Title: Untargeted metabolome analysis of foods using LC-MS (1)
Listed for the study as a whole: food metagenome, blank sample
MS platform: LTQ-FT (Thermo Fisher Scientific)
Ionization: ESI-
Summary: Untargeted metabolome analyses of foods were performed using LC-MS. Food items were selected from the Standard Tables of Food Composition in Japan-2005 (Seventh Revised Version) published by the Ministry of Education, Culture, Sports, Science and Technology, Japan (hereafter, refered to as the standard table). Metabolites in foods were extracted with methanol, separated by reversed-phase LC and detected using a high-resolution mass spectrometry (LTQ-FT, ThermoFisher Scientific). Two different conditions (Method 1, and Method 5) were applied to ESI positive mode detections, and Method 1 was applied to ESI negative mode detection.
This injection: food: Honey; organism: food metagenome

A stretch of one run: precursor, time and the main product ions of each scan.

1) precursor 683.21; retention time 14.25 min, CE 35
> 30 %: 340.93
10–30 %: 503.04
≤ 10 %: 221.03 / 297.14 / 323.19 / 359.34 / 376.99 / 461.40 / 504.23 / 521.54 / 562.99 / 592.17 / 621.31 / 629.81 / 647.30 / 664.56

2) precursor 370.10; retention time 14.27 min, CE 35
> 30 %: 323.10 / 324.10

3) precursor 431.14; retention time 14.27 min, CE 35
> 30 %: 160.95 / 341.18
10–30 %: 178.93 / 250.91 / 262.97 / 280.89 / 322.89 / 340.57
≤ 10 %: 142.98 / 221.01 / 325.17 / 336.31 / 339.65 / 342.09 / 371.14 / 385.24 / 387.27 / 395.23 / 401.33 / 412.08 / 413.16 / 416.11

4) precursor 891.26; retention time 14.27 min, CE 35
> 30 %: 446.07 / 638.22 / 774.02 / 787.55 / 846.98 / 848.29 / 873.12
10–30 %: 547.16 / 680.98 / 728.31 / 828.12

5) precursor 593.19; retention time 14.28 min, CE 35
> 30 %: 503.21
≤ 10 %: 250.99

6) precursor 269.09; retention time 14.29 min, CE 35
> 30 %: 88.98 / 179.03 / 209.08 / 221.09 / 225.16 / 233.10 / 241.21 / 251.18
10–30 %: 125.02 / 135.01 / 155.07 / 163.06 / 165.13 / 190.85 / 195.13 / 196.98 / 211.04 / 223.03 / 226.09 / 227.20 / 239.11 / 254.10

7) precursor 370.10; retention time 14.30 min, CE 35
> 30 %: 323.20 / 324.12

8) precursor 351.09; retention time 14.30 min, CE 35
> 30 %: 305.06
≤ 10 %: 178.90 / 323.22

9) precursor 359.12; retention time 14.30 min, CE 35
> 30 %: 179.02 / 269.23 / 287.21 / 314.97 / 323.30 / 341.03
10–30 %: 142.07 / 151.02 / 153.11 / 177.08 / 197.12 / 207.26 / 214.99 / 232.06 / 250.96 / 255.22 / 271.27 / 285.21 / 299.28 / 322.01 / 329.12
≤ 10 %: 245.31

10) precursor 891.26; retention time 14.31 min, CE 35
> 30 %: 323.02 / 504.15 / 549.23 / 551.35 / 572.81 / 665.49 / 841.39
10–30 %: 264.98 / 339.36 / 634.08 / 827.10 / 827.94 / 871.37

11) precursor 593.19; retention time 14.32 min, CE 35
> 30 %: 503.24
≤ 10 %: 251.21

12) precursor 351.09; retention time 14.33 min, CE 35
> 30 %: 305.08
≤ 10 %: 179.01 / 323.23

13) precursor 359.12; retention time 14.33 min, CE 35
> 30 %: 322.13 / 323.35 / 341.34
10–30 %: 179.12 / 215.13 / 238.11 / 269.34 / 271.05 / 282.95 / 285.16 / 287.39 / 289.21 / 298.16 / 313.08 / 315.36 / 317.07 / 328.48 / 329.35 / 331.21
≤ 10 %: 152.86 / 197.15 / 221.09

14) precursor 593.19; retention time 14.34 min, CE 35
> 30 %: 503.29

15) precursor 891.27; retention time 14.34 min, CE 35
> 30 %: 342.28 / 387.46 / 547.40 / 548.47 / 549.14 / 665.43 / 728.76 / 828.11 / 872.34 / 873.02
10–30 %: 740.28 / 752.18

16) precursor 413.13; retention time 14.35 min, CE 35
> 30 %: 233.00 / 323.11 / 367.16 / 369.16 / 395.24
10–30 %: 251.01 / 305.19 / 337.13 / 339.18 / 351.18 / 352.42 / 355.14 / 366.24
≤ 10 %: 165.03 / 191.12 / 222.95 / 255.09 / 259.12 / 283.19 / 292.54 / 297.21 / 371.07

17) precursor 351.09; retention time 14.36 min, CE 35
> 30 %: 305.12
≤ 10 %: 323.22

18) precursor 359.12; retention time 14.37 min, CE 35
> 30 %: 194.81 / 287.38 / 323.21 / 330.46 / 341.16
10–30 %: 141.95 / 154.07 / 176.35 / 185.22 / 191.01 / 201.34 / 214.89 / 218.54 / 249.89 / 285.31 / 314.88 / 329.29 / 331.16 / 344.20
≤ 10 %: 263.23 / 304.93 / 311.33

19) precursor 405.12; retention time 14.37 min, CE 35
> 30 %: 224.88 / 241.80 / 258.86 / 272.03 / 281.06 / 305.26 / 341.43 / 345.23 / 359.30 / 361.16 / 362.98 / 369.05 / 375.26 / 377.21 / 387.67
10–30 %: 193.32 / 195.21 / 279.08 / 295.19 / 308.37 / 315.23 / 368.23

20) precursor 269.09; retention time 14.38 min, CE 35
> 30 %: 179.07 / 241.16 / 251.10
10–30 %: 88.81 / 190.92 / 195.02 / 209.04 / 225.06 / 233.00 / 239.12
≤ 10 %: 97.20 / 112.96 / 123.01 / 124.99 / 135.10 / 189.09 / 193.11 / 197.04 / 211.19 / 212.24 / 221.15 / 223.13

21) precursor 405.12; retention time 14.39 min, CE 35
> 30 %: 132.88 / 160.84 / 163.14 / 190.02 / 239.34 / 257.47 / 263.27 / 269.06 / 297.36 / 305.22 / 313.37 / 323.96 / 328.55 / 331.13 / 341.16 / 359.21 / 361.20 / 363.62 / 372.30
10–30 %: 295.05 / 321.26

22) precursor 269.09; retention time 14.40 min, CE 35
> 30 %: 88.95 / 178.93 / 209.16
10–30 %: 125.10 / 151.14 / 167.08 / 190.98 / 221.01 / 225.09 / 226.16 / 227.09 / 239.19 / 241.08 / 251.17
≤ 10 %: 121.17 / 131.11 / 142.97 / 155.02 / 161.00 / 195.09 / 207.05 / 233.01

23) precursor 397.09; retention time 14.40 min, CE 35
> 30 %: 131.39 / 211.01 / 220.77 / 278.94 / 293.21 / 309.18 / 323.24 / 353.15 / 355.16 / 371.12
10–30 %: 177.19 / 179.05 / 237.06 / 239.18 / 253.12 / 258.02 / 274.33 / 313.20 / 325.26 / 355.94 / 369.02 / 380.00

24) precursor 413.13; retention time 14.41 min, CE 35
> 30 %: 323.27
10–30 %: 233.14 / 263.13 / 369.32
≤ 10 %: 179.12 / 203.10 / 250.94 / 267.41 / 289.31 / 298.83 / 305.22 / 309.21 / 313.33 / 326.13 / 339.21 / 351.16 / 366.06 / 367.11 / 383.20 / 384.21 / 385.27 / 395.00

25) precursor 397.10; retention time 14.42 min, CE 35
> 30 %: 323.18 / 351.08
≤ 10 %: 234.52 / 307.13 / 339.35 / 349.41 / 355.35 / 369.21 / 379.05

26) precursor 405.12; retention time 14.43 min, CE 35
> 30 %: 160.96 / 193.14 / 213.25 / 225.05 / 255.11 / 260.69 / 280.07 / 287.12 / 293.12 / 314.04 / 343.40 / 346.17 / 359.01 / 361.39 / 363.29 / 376.20 / 377.42 / 387.06
10–30 %: 233.17 / 305.15 / 384.97 / 388.04

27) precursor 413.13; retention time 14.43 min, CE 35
> 30 %: 241.17 / 269.05 / 309.07 / 323.20 / 335.12 / 339.13 / 355.26 / 369.15 / 383.21 / 392.66 / 394.36
10–30 %: 251.10 / 253.21 / 267.17 / 281.30 / 299.01 / 341.16 / 342.17 / 354.43 / 395.05 / 396.07 / 412.88

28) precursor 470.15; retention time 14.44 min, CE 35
> 30 %: 160.95 / 178.97 / 262.96 / 341.16
10–30 %: 142.98 / 221.11 / 250.78 / 340.38
≤ 10 %: 148.85 / 229.10 / 232.80 / 281.02 / 323.07 / 379.41 / 384.30 / 395.14 / 410.06 / 425.40 / 437.10 / 439.26 / 441.25 / 452.13

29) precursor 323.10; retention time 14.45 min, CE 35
> 30 %: 112.93 / 161.04 / 233.11 / 305.12
10–30 %: 100.98 / 131.00 / 142.95 / 178.99 / 203.04 / 215.08 / 221.03 / 277.11
≤ 10 %: 118.98 / 125.06 / 129.04 / 154.97 / 167.02 / 196.94 / 244.91 / 262.97 / 275.15 / 293.11

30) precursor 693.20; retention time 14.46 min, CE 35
> 30 %: 369.33 / 503.15 / 615.62 / 646.91

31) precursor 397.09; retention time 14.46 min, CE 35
> 30 %: 323.21 / 350.91
≤ 10 %: 143.03 / 162.97 / 233.14 / 307.28 / 369.28

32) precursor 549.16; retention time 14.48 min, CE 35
> 30 %: 503.23

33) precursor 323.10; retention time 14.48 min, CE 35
> 30 %: 112.99 / 142.92 / 161.01 / 233.05 / 305.11
10–30 %: 100.96 / 179.04 / 203.01 / 221.01
≤ 10 %: 118.91 / 125.02 / 130.93 / 154.95 / 167.05 / 215.12 / 235.06 / 245.09 / 250.99 / 262.91 / 275.03 / 277.09 / 293.13

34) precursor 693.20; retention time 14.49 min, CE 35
> 30 %: 289.24 / 295.21 / 338.25 / 351.22 / 365.51 / 387.34 / 503.27 / 504.43 / 505.19 / 530.14 / 531.43 / 559.23 / 665.17 / 666.16
10–30 %: 245.01 / 309.05 / 369.29 / 513.32 / 617.23

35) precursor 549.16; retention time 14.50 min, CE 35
> 30 %: 503.27

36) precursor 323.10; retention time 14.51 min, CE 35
> 30 %: 113.00 / 160.94 / 233.01 / 305.18
10–30 %: 100.96 / 143.03 / 179.04 / 203.08 / 221.12 / 275.07 / 277.15
≤ 10 %: 118.98 / 125.05 / 128.95 / 154.97 / 167.12 / 214.96 / 235.13 / 244.98 / 251.06 / 263.08 / 293.14

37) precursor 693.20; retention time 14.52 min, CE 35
> 30 %: 226.71 / 351.12 / 353.31 / 369.14 / 503.45 / 504.44 / 530.21 / 531.25 / 601.25 / 603.01 / 651.49
10–30 %: 586.52

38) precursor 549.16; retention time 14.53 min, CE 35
> 30 %: 503.23

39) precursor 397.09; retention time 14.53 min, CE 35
> 30 %: 323.07 / 351.02
≤ 10 %: 353.31 / 369.16

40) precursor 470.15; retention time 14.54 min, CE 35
> 30 %: 161.01 / 178.99 / 340.96
10–30 %: 142.90 / 221.05 / 250.33 / 250.98 / 262.81 / 322.96
≤ 10 %: 160.39 / 213.39 / 248.15 / 280.67 / 281.27 / 290.11 / 305.07 / 308.12 / 386.98 / 410.41 / 423.22 / 424.02 / 452.29

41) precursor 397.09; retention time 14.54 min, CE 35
> 30 %: 237.11 / 301.48 / 323.11 / 353.13 / 355.66 / 381.20
10–30 %: 165.04 / 174.93 / 193.18 / 218.99 / 240.24 / 271.00 / 287.03 / 309.04 / 325.26 / 339.27 / 354.41 / 370.70
≤ 10 %: 135.10 / 253.13 / 255.22 / 369.36

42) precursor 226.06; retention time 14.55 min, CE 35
> 30 %: 180.02
10–30 %: 179.12
≤ 10 %: 138.84 / 144.07 / 149.99 / 153.99 / 166.14 / 168.07 / 195.98 / 198.13 / 208.15

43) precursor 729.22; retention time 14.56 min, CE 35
> 30 %: 405.04 / 505.24 / 537.39 / 548.38 / 665.18
10–30 %: 365.17 / 387.25 / 503.30 / 511.38 / 566.07 / 567.33 / 615.21 / 637.56 / 666.32

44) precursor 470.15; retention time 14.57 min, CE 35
> 30 %: 160.98 / 179.02 / 340.93
10–30 %: 221.12 / 250.93 / 262.84 / 280.91 / 323.12
≤ 10 %: 142.97 / 193.00 / 289.31 / 290.18 / 295.14 / 379.01 / 408.05 / 452.21

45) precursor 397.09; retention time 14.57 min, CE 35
> 30 %: 191.08 / 281.36 / 293.12 / 311.08 / 322.93 / 326.23 / 327.25 / 343.37 / 352.96 / 355.19 / 381.05 / 384.26
10–30 %: 150.79 / 187.07 / 203.30 / 263.26 / 317.35 / 318.42 / 325.33 / 336.86 / 338.03 / 371.28

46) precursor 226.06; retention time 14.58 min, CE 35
> 30 %: 179.95
10–30 %: 179.04
≤ 10 %: 127.87 / 160.11 / 182.07 / 198.17 / 208.17 / 211.19

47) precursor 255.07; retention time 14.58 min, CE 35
> 30 %: 178.87 / 211.07 / 227.18
10–30 %: 74.90 / 138.95 / 150.09 / 152.88 / 183.06 / 195.10 / 225.73 / 236.42 / 237.16
≤ 10 %: 93.05 / 123.26 / 165.06 / 166.92 / 174.19 / 177.10 / 197.92 / 199.28 / 209.02 / 228.13

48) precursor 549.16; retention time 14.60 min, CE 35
> 30 %: 383.16 / 460.59 / 504.21
10–30 %: 370.06 / 414.07 / 503.32 / 522.51
≤ 10 %: 211.00 / 224.96 / 279.61 / 285.44 / 444.23 / 520.28

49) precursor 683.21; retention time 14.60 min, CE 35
> 30 %: 341.17 / 503.21 / 593.40 / 622.96 / 665.24
10–30 %: 283.91 / 322.87 / 359.11
≤ 10 %: 220.96 / 250.99 / 256.72 / 263.18 / 281.13 / 339.36 / 340.20 / 341.96 / 378.25 / 395.30 / 502.56 / 504.03 / 520.93 / 649.98

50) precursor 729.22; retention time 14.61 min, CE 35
> 30 %: 224.00 / 279.00 / 385.23 / 434.33 / 638.96 / 666.05 / 669.36 / 696.34
10–30 %: 325.30 / 387.44 / 405.09 / 548.16 / 557.10 / 602.11 / 639.61
≤ 10 %: 488.20

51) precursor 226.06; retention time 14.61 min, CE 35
> 30 %: 136.92 / 146.22 / 158.25 / 163.91 / 165.82 / 196.99 / 198.10 / 208.22
10–30 %: 199.13

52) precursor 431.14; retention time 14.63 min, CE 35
> 30 %: 161.05 / 179.00 / 341.13
10–30 %: 262.87 / 322.96
≤ 10 %: 142.94 / 221.09 / 250.59 / 251.20 / 280.95 / 385.10

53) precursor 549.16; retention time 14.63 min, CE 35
> 30 %: 503.67 / 504.51
10–30 %: 388.33
≤ 10 %: 172.97 / 251.83 / 464.43 / 488.36 / 520.17

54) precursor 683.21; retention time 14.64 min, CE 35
> 30 %: 221.12 / 340.52 / 341.22 / 359.18 / 503.11 / 602.42
10–30 %: 504.95 / 539.45 / 622.44 / 639.16 / 664.14 / 665.05
≤ 10 %: 262.94 / 323.11 / 413.13 / 502.48 / 593.35 / 616.39 / 617.02 / 637.35 / 638.22 / 647.15

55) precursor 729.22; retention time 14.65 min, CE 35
> 30 %: 385.17 / 405.36 / 438.02 / 566.21 / 599.34 / 666.47 / 685.57 / 686.82 / 697.57 / 709.58
10–30 %: 323.11 / 386.30 / 468.79 / 631.62 / 665.29 / 682.88 / 684.34
≤ 10 %: 363.39 / 387.17 / 555.17

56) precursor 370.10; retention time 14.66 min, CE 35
> 30 %: 323.20 / 324.12

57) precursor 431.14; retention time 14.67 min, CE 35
> 30 %: 178.92 / 341.00
10–30 %: 160.99 / 251.03 / 262.89
≤ 10 %: 142.93 / 221.01 / 280.86 / 322.98

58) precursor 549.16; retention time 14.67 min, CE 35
> 30 %: 406.29 / 460.19 / 476.38 / 504.27
10–30 %: 191.30 / 359.89 / 394.29 / 418.31 / 443.12 / 520.28 / 532.77
≤ 10 %: 241.08 / 367.20 / 384.10 / 509.52

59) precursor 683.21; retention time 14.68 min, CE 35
> 30 %: 322.88 / 341.20
10–30 %: 262.67 / 315.47 / 459.28 / 503.60 / 563.43 / 616.60 / 638.77 / 646.03 / 665.15
≤ 10 %: 250.39 / 377.17 / 382.94 / 593.52

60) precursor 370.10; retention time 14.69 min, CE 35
> 30 %: 324.19
10–30 %: 323.18
